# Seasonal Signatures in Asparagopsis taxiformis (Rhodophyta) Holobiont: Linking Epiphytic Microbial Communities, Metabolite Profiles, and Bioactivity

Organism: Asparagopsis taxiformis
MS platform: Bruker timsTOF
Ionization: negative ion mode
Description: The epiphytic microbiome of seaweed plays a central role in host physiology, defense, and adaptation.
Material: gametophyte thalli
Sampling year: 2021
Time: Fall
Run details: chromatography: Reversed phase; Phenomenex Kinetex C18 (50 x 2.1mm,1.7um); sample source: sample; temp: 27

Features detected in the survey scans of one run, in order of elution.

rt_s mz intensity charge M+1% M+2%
682 708.4063 1.8e3 - - -
682 447.2363 1.3e3 - - -
683 430.1614 2.4e3 - - -
685 975.3851 1.7e3 - - -
685 374.8602 1.6e3 - - -
686 316.8896 2.6e3 - - -
686 592.4662 1.5e3 - - -
687 314.8941 1.1e3 - - -
688 973.3851 1.9e3 - - -
688 997.4296 1.3e3 - - -
692 234.9209 2.5e3 - - -
693 668.3195 1.5e3 - - -
694 256.9228 2.0e3 - - -
694 258.9186 1.8e3 - - -
695 380.8476 2.7e3 - - -
695 440.8143 2.4e3 - - -
695 527.2077 1.6e3 - - -
697 413.2528 2.6e3 - - -
697 152.8839 1.6e3 - - -
697 525.2107 1.5e3 - - -
698 174.9538 2.2e3 - - -
698 303.0359 2.0e3 - - -
698 491.2294 1.8e3 - - -
698 473.2191 1.4e3 - - -
699 442.8103 2.3e3 - - -
699 555.1886 2.3e3 - - -
699 163.0960 2.2e3 - - -
699 243.0692 1.6e3 - - -
699 323.0425 1.4e3 - - -
699 150.8869 1.3e3 - - -
699 241.9073 1.3e3 - - -
701 268.9283 2.7e3 - - -
701 404.8450 2.5e3 - - -
701 119.9245 2.3e3 - - -
701 386.8353 2.3e3 - - -
701 284.2599 2.2e3 - - -
701 524.7789 2.1e3 - - -
701 691.2869 1.8e3 - - -
701 260.9140 1.8e3 - - -
701 493.2253 1.7e3 - - -
701 182.9370 1.7e3 - - -
701 402.8485 1.6e3 - - -
701 323.8761 1.5e3 - - -
702 124.9665 3.3e3 - - -
702 360.8394 2.7e3 - - -
702 406.8406 2.4e3 - - -
702 262.9097 2.2e3 - - -
702 387.0000 2.0e3 - - -
702 299.8787 1.7e3 - - -
703 201.8928 2.9e3 - - -
703 511.1821 2.7e3 - - -
703 302.8704 2.6e3 - - -
703 179.9447 2.0e3 - - -
703 301.8743 1.7e3 - - -
703 280.8682 1.6e3 - - -
703 340.8331 1.3e3 - - -
705 156.9433 2.4e3 - - -
705 182.9252 1.5e3 - - -
705 460.8206 1.4e3 - - -
706 137.8920 2.7e3 - - -
706 438.8178 1.7e3 - - -
706 420.9717 1.6e3 - - -
706 500.7789 1.5e3 - - -
707 418.8103 2.7e3 - - -
707 436.8204 2.5e3 - - -
707 158.9266 2.2e3 - - -
707 174.8872 1.7e3 - - -
707 216.8539 1.3e3 - - -
708 416.8148 3.3e3 - - -
708 356.8485 2.1e3 - - -
708 180.8422 1.6e3 - - -
710 376.8560 3.1e3 - - -
711 316.8890 1.9e3 - - -
711 196.8693 1.6e3 - - -
712 354.8546 3.5e3 - - -
712 238.8867 1.6e3 - - -
712 138.8751 1.4e3 - - -
713 119.9471 1.5e3 - - -
714 304.8581 1.9e3 - - -
714 248.8956 1.8e3 - - -
714 134.9730 1.7e3 - - -
714 188.9055 1.7e3 - - -
714 130.9520 1.6e3 - - -
716 288.8886 1.4e3 - - -
716 120.9489 1.3e3 - - -
717 410.8225 1.9e3 - - -
717 344.8498 1.2e3 - - -
719 475.1796 3.0e3 - - -
719 473.1786 2.1e3 - - -
719 394.8524 1.4e3 - - -
720 458.8270 2.6e3 - - -
720 472.1781 1.9e3 - - -
720 429.2134 1.8e3 - - -
720 340.7973 1.3e3 - - -
721 239.8712 2.9e3 - - -
721 242.8732 2.8e3 - - -
721 236.8703 2.4e3 - - -
721 116.9726 1.9e3 - - -
721 508.0560 1.5e3 - - -
722 392.8547 3.3e3 - - -
